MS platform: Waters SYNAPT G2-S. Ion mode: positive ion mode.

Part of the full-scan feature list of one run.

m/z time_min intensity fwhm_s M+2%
136.048 9.29 3.2e2 56 -
487.360 9.29 2.7e2 35 -
305.244 9.29 1.9e2 20 -
160.096 9.29 1.9e2 93 -
385.286 9.29 1.3e2 31 -
429.315 9.36 6.3e2 15 -
331.209 9.36 3.4e2 49 -
557.094 9.36 2.5e2 18 -
261.111 9.36 2.0e2 16 -
265.251 9.36 1.8e2 76 -
248.133 9.36 1.5e2 53 -
157.078 9.36 1.4e2 34 -
357.239 9.36 1.3e2 50 -
443.330 9.42 5.1e2 27 -
105.954 9.42 4.3e2 37 -
200.861 9.42 3.2e2 46 -
227.127 9.42 2.3e2 37 -
224.029 9.42 1.9e2 38 -
104.070 9.42 1.3e2 35 -
213.110 9.48 2.7e2 31 -
141.065 9.48 2.0e2 18 -
166.097 9.48 1.9e2 35 -
229.087 9.48 1.8e2 30 -
141.090 9.48 1.4e2 52 -
227.152 9.48 1.4e2 46 -
166.084 9.54 4.3e2 41 -
148.112 9.54 4.1e2 78 -
144.982 9.54 4.0e2 27 -
371.254 9.54 3.3e2 15 -
245.097 9.54 2.2e2 35 -
375.250 9.54 1.8e2 26 -
326.378 9.54 1.8e2 50 -
177.089 9.54 1.7e2 42 -
352.897 9.54 1.5e2 27 -
164.117 9.54 1.3e2 88 -
354.286 9.54 1.3e2 37 -
295.185 9.54 9.0e1 27 -
156.043 9.59 2.3e2 51 -
109.076 9.59 1.9e2 172 -
136.112 9.59 1.8e2 98 -
473.339 9.59 1.5e2 25 -
215.125 9.67 8.0e2 94 -
282.278 9.67 5.7e2 27 -
251.235 9.67 3.8e2 49 -
261.109 9.67 3.5e2 23 -
216.836 9.67 2.7e2 22 -
165.114 9.67 2.1e2 43 -
385.175 9.67 1.1e2 38 -
138.103 9.73 3.4e2 15 -
323.126 9.73 2.0e2 98 -
427.303 9.73 1.3e2 23 -
307.151 9.79 8.8e2 245 -
184.889 9.79 7.2e2 134 -
369.296 9.79 6.2e2 25 -
200.863 9.79 3.8e2 44 -
226.948 9.79 3.2e2 34 -
282.222 9.79 3.0e2 50 -
105.955 9.79 2.7e2 51 -
134.964 9.79 1.5e2 60 -
429.241 9.79 1.5e2 33 -
176.119 9.79 9.5e1 24 -
284.814 9.79 9.2e1 37 -
125.107 9.85 3.3e2 102 -
139.988 9.85 2.0e2 71 -
246.081 9.85 1.7e2 37 -
136.022 9.85 1.7e2 62 -
293.176 9.85 1.6e2 26 -
238.223 9.85 1.4e2 37 -
349.035 9.91 6.5e2 163 -
457.347 9.91 5.3e2 16 -
413.323 9.91 4.9e2 16 -
301.075 9.91 3.9e2 76 -
220.146 9.91 1.8e2 61 -
151.098 9.91 1.3e2 48 -
227.124 9.99 4.0e2 33 -
106.950 9.99 3.7e2 30 -
237.111 9.99 2.9e2 39 -
232.896 9.99 2.3e2 74 -
150.102 9.99 2.2e2 88 -
125.090 9.99 2.0e2 68 -
252.874 10.04 2.1e2 60 -
449.197 10.04 1.9e2 24 -
313.080 10.09 6.9e2 74 -
327.098 10.09 1.9e2 44 -
118.065 10.09 1.7e2 45 -
285.201 10.09 1.7e2 70 -
144.080 10.09 1.5e2 74 -
311.125 10.17 7.0e2 25 -
245.100 10.17 4.1e2 59 -
284.295 10.17 3.4e2 12 -
334.060 10.17 2.4e2 61 -
213.146 10.17 2.3e2 66 -
187.094 10.17 2.3e2 97 -
182.057 10.17 2.0e2 39 -
123.056 10.17 1.9e2 77 -
301.136 10.17 1.7e2 64 -
279.157 10.17 1.1e2 37 -
216.922 10.23 2.5e2 74 -
271.189 10.23 2.4e2 109 -
383.312 10.23 2.3e2 14 -
224.029 10.23 1.6e2 40 -
112.896 10.23 1.4e2 76 -
175.131 10.23 9.6e1 40 -
223.205 10.25 6.0e2 57 -
236.167 10.25 2.5e2 25 -
336.839 10.25 1.9e2 30 -
166.098 10.25 1.7e2 45 -
213.109 10.32 3.6e2 35 -
315.175 10.32 2.5e2 38 -
436.857 10.32 1.4e2 52 -
139.087 10.32 1.3e2 52 -
281.081 10.32 1.3e2 33 -
343.133 10.32 1.1e2 24 -
317.119 10.38 5.6e2 43 -
122.097 10.38 4.4e2 45 -
213.113 10.38 4.0e2 39 -
253.143 10.38 2.3e2 71 -
174.081 10.38 2.1e2 66 -
268.850 10.38 1.8e2 106 -
135.004 10.38 1.5e2 52 -
100.075 10.38 8.7e1 28 -
226.951 10.46 8.3e2 71 -
123.092 10.46 4.1e2 41 -
271.151 10.46 3.2e2 35 -
237.108 10.46 3.0e2 37 -
238.225 10.46 2.1e2 44 -
335.124 10.46 1.8e2 46 -
259.114 10.46 1.5e2 35 -
285.131 10.46 1.5e2 37 -
352.895 10.46 1.1e2 25 -
273.093 10.51 4.6e2 16 -
210.156 10.51 2.6e2 72 -
171.100 10.51 2.3e2 36 -
194.117 10.51 2.2e2 67 -
285.076 10.51 2.1e2 55 -
140.068 10.51 1.4e2 29 -
333.093 10.51 1.4e2 58 -
610.182 10.51 1.3e2 38 -
277.104 10.51 1.1e2 40 -
304.300 10.51 1.0e2 25 -
313.076 10.59 9.5e2 38 -
362.924 10.59 5.7e2 17 -
378.901 10.59 4.6e2 38 -
251.237 10.59 3.8e2 110 -
258.899 10.59 3.0e2 46 -
162.103 10.59 2.9e2 51 -
146.980 10.59 2.5e2 46 -
122.924 10.59 2.4e2 79 -
261.108 10.59 2.1e2 43 -
413.264 10.65 1.0e3 14 -
779.156 10.65 3.1e2 14 -
233.077 10.65 2.0e2 35 -
247.165 10.65 2.0e2 29 -
239.089 10.65 1.8e2 89 -
139.098 10.65 1.1e2 48 -
209.190 10.71 8.4e2 249 -
240.232 10.71 4.7e2 142 -
159.019 10.71 3.6e2 21 -
313.086 10.71 3.4e2 56 -
201.073 10.71 2.7e2 135 -
308.155 10.71 2.5e2 36 -
394.872 10.71 2.2e2 21 -
347.181 10.71 2.1e2 80 -
125.090 10.71 1.6e2 32 -
283.281 10.71 1.5e2 37 -
158.964 10.75 6.6e2 71 -
118.087 10.75 3.8e2 64 -
235.132 10.75 3.4e2 29 -
158.096 10.75 3.2e2 19 -
268.262 10.75 2.6e2 29 -
405.172 10.75 2.1e2 41 -
314.078 10.75 2.0e2 28 -
133.076 10.75 1.9e2 13 -
297.240 10.75 1.8e2 30 -
498.897 10.75 1.5e2 37 -
779.141 10.75 1.4e2 16 -
255.120 10.75 1.2e2 57 -
237.221 10.80 9.3e2 291 -
242.924 10.80 7.2e2 37 -
103.955 10.80 5.6e2 152 -
125.082 10.80 5.0e2 145 -
361.147 10.80 3.0e2 32 -
301.161 10.80 2.4e2 112 -
354.285 10.80 2.0e2 29 -
514.876 10.80 1.8e2 29 -
351.101 10.80 1.5e2 32 -
421.231 10.80 1.4e2 29 -
385.290 10.80 1.2e2 22 -
420.884 10.80 1.0e2 21 -
337.104 10.86 2.3e2 17 -
161.097 10.86 1.6e2 17 -
431.192 10.86 1.1e2 12 -
224.210 10.86 1.1e2 14 -
301.140 10.94 2.2e2 40 -
277.180 10.94 1.3e2 36 -
207.032 10.96 1.7e2 9 -
143.042 10.98 1.7e2 28 -
214.040 10.98 1.2e2 26 -
315.134 10.98 1.1e2 26 -
225.043 10.99 3.1e2 22 -
